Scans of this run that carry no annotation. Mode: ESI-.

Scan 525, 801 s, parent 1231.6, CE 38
1094.2:1 1162.3:1 1163.6:71 1173.8:1 1184.1:8 1185.5:100 1192.6:12 1193.8:3 1194.7:6 1195.7:2

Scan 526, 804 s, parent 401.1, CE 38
133.0:9 155.0:6 175.0:23 225.1:6 229.0:2 231.0:3 233.0:4 245.2:2 291.1:1 309.1:26 311.0:100 323.0:3 328.8:2 381.0:7

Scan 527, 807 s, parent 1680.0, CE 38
839.5:100

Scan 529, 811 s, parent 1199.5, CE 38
1163.6:100

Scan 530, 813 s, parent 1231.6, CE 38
1094.0:2 1162.1:1 1163.6:65 1173.6:2 1183.5:2 1184.2:9 1185.5:100 1192.6:9 1193.7:2 1194.7:4 1195.7:1

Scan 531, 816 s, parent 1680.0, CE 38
839.5:100

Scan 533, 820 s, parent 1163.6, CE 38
677.5:1 803.4:4 821.5:25 822.6:3 839.5:18 840.6:2 909.5:2 983.5:100 984.5:11 1001.5:63 1002.6:6 1145.6:2

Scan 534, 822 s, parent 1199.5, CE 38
1163.6:100

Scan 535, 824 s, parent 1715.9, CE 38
875.4:19 1235.5:24 1236.9:29 1625.8:19 1646.5:27 1658.8:11 1660.4:39 1661.2:13 1662.4:48 1667.9:16 1669.1:14 1674.2:12 1677.6:13 1678.7:19 1679.7:55 1682.7:85 1683.5:100 1684.5:29 1686.8:32 1689.3:17 1690.0:21 1695.2:56 1699.7:14 1701.1:32

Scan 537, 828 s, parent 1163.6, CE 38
677.5:1 803.4:5 821.5:24 822.6:3 839.5:18 840.4:2 909.5:2 983.5:100 984.6:11 1001.5:63 1002.6:7 1117.4:1 1145.5:1

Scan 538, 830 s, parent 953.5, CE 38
839.5:2 907.3:100

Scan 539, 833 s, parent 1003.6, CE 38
323.3:2 355.4:1 499.4:2 517.4:1 643.5:10 644.6:2 661.5:18 662.5:4 679.5:18 680.6:3 749.5:2 823.5:100 824.5:20 841.5:60 842.5:14 955.6:2 956.3:15 957.3:24 985.6:1

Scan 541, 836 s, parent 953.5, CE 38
839.5:2 907.3:100

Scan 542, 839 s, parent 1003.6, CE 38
323.3:2 355.3:1 499.3:2 517.5:2 643.5:11 644.6:2 661.5:18 662.5:4 679.5:18 680.5:3 749.5:2 823.5:100 824.5:23 840.9:5 841.5:57 842.5:15 955.7:3 956.5:11 957.3:14 985.4:2

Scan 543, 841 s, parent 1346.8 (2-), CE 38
1014.5:2 1050.0:2 1216.0:100 1224.7:1

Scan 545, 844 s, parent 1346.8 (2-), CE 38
1014.5:2 1050.0:2 1216.0:100 1225.0:1

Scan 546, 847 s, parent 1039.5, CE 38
1003.5:100

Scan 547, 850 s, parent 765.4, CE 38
628.6:2 696.7:1 719.4:100 729.5:1 745.1:1 747.1:1

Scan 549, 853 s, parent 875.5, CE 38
839.5:100

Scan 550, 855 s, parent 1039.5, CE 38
1003.5:100

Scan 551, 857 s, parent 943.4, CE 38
839.5:1 840.5:1 874.9:1 875.5:3 897.4:100 925.4:1

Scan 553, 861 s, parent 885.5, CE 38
825.9:1 838.3:1 839.6:100 841.2:2 847.4:1 849.5:8 855.1:1 864.4:1 865.3:1 866.4:1 867.6:3 871.8:2 875.8:1

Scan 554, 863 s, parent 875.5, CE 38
839.5:100

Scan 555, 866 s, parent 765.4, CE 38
628.7:1 719.4:100 727.4:3 729.6:1 747.4:1

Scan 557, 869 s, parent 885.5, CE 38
839.5:100 849.6:2

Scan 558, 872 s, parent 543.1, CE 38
175.1:2 231.0:13 233.1:4 235.0:2 241.1:6 249.1:2 267.0:3 269.0:8 271.0:2 287.1:4 289.0:60 306.9:7 309.0:23 327.0:2 347.1:3 367.0:61 385.0:7 387.0:73 395.1:2 407.2:2 425.1:2 429.2:2 445.0:58 449.1:16 463.1:7 465.1:100 499.3:2 523.0:86

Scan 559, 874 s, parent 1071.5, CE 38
1002.9:13 1003.6:90 1007.8:1 1025.5:100 1035.8:1 1051.8:1 1053.2:2 1056.9:1

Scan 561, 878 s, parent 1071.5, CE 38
1002.8:4 1003.6:85 1025.5:100 1053.9:2 1055.3:3

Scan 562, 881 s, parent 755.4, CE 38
719.4:100

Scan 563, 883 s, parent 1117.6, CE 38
775.6:5 839.6:21 840.6:8 841.5:8 863.5:11 937.5:7 981.2:9 987.6:6 1001.8:7 1003.5:28 1004.5:29 1005.6:8 1048.6:39 1049.5:100 1054.1:5 1060.1:6 1070.5:11 1071.4:18 1073.6:6 1078.2:13 1080.3:6 1081.0:7 1083.9:5 1097.1:7 1098.7:19 1099.6:11 1100.3:10 1101.0:6

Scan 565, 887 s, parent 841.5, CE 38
323.3:4 355.4:3 498.9:1 499.5:4 517.4:8 587.5:2 661.4:100 677.6:1 678.9:16 679.5:74 704.6:1 772.8:1 796.5:6 797.6:3 823.5:1

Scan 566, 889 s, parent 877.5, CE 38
839.6:7 841.4:100

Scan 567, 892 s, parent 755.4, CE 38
618.7:2 686.9:1 719.4:100

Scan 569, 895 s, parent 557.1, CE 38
171.0:3 175.0:4 215.0:1 231.0:10 233.0:16 235.0:3 241.1:9 245.0:2 249.0:3 253.0:3 263.0:2 269.0:4 285.0:1 289.0:9 305.0:1 307.0:1 309.0:9 311.1:1 327.0:3 329.2:2 331.1:2 347.1:5 367.0:100 387.0:26 409.1:2 449.1:2 467.0:2 469.1:2

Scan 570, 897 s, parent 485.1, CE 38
231.0:1 309.0:6 367.1:2 387.0:100 469.1:5

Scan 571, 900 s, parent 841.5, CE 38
323.4:3 355.4:3 499.4:6 517.4:8 587.6:1 661.5:100 677.9:1 679.4:85 704.6:3 772.5:2 796.5:7 797.6:2 823.5:2

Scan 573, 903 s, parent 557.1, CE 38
171.0:3 175.1:4 209.1:1 215.1:1 231.0:10 233.0:16 235.0:3 241.1:9 245.0:2 249.0:4 253.0:2 263.1:2 269.0:5 285.1:1 289.0:10 305.1:1 309.0:9 311.0:1 327.0:3 329.1:2 331.1:2 347.0:4 367.0:100 387.0:26 409.0:2 449.1:2 467.0:2 469.1:3

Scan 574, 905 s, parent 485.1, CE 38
231.1:1 309.1:6 367.1:2 387.0:100 469.1:5

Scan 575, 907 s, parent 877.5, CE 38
839.5:11 840.7:22 841.5:100

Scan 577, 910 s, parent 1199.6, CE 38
1163.6:100

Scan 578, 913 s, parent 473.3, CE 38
189.2:1 205.2:64 206.2:8 251.1:1 267.1:14 268.1:2 311.4:2 323.3:2 337.0:2 346.7:1 401.2:3 405.0:1 411.3:1 415.4:2 416.3:2 417.3:2 429.4:4 443.3:12 444.3:3 457.3:100 458.3:47 459.3:5

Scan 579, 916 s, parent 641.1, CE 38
543.1:100 625.1:8

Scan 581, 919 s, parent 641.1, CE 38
543.1:100 625.1:9

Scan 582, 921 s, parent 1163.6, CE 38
803.5:5 821.5:25 822.5:3 839.5:17 840.6:2 909.6:2 983.5:100 984.5:12 1001.5:63 1002.5:7 1145.5:1

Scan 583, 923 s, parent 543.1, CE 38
175.0:2 231.0:13 233.0:5 235.1:2 241.1:6 245.0:1 249.1:3 267.0:3 269.0:8 271.0:2 287.0:3 289.0:62 306.9:7 309.0:23 317.0:2 327.1:3 345.1:1 347.0:2 367.0:60 385.0:7 387.0:72 395.2:2 425.1:1 445.0:54 449.1:2 463.0:8 465.1:100 523.0:77

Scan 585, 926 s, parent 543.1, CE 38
175.1:2 229.1:1 231.0:14 233.0:5 235.0:1 241.1:6 249.1:2 267.1:3 269.0:9 271.0:2 287.0:4 289.0:63 307.0:7 309.0:24 317.1:2 327.1:2 345.1:1 347.1:2 367.0:60 385.0:7 387.0:72 395.1:2 425.0:1 445.0:57 449.0:2 463.1:8 465.1:100 523.0:77

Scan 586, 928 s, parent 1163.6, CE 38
677.5:1 803.4:5 821.5:25 822.5:3 839.5:17 840.5:2 909.5:2 983.5:100 984.6:11 1001.5:64 1002.5:8 1145.6:1

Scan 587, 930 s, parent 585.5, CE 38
239.0:4 241.1:3 255.3:100 281.3:13 306.8:4 313.2:3 329.1:4 399.2:3 405.4:16 406.4:3 415.4:6 449.0:38 457.4:5 458.9:5 471.3:3 473.4:3 484.5:3 516.2:7 517.0:67 525.5:4 527.4:3 528.5:3 535.5:3 539.4:6 541.4:15 542.5:3 549.2:3 567.5:10

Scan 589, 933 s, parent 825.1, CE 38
309.1:5 311.1:2 329.1:100 699.1:2 795.6:1 796.6:3

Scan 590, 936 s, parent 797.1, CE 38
231.0:1 309.0:5 311.2:1 329.1:100 449.2:1 518.3:2 519.2:2 540.5:1 541.4:2 659.9:3 660.9:5 668.9:1 670.4:2 671.1:1 680.4:2 681.5:1 699.0:6 728.1:9 729.0:12 737.4:1 739.3:1 750.5:1 752.4:1 753.5:1 759.6:1 760.6:2 761.5:1 779.4:3

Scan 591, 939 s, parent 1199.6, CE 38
1163.6:100

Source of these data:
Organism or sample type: Homo sapiens
Mass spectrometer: Thermo LTQ XL
Genotype: wild type
Method: reversed phase C18, LC-MS/MS, Thermo LTQ XL
Material: LAT1-4F2hc complex purified from HEK cells
Treatment: untreated
This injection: chromatography: Reversed phase; Thermo Acclaim PepMap 100 C18 (150 x 0.007 mm, 3um, 100A)
Study: LAT1-4F2hc Lipidomics
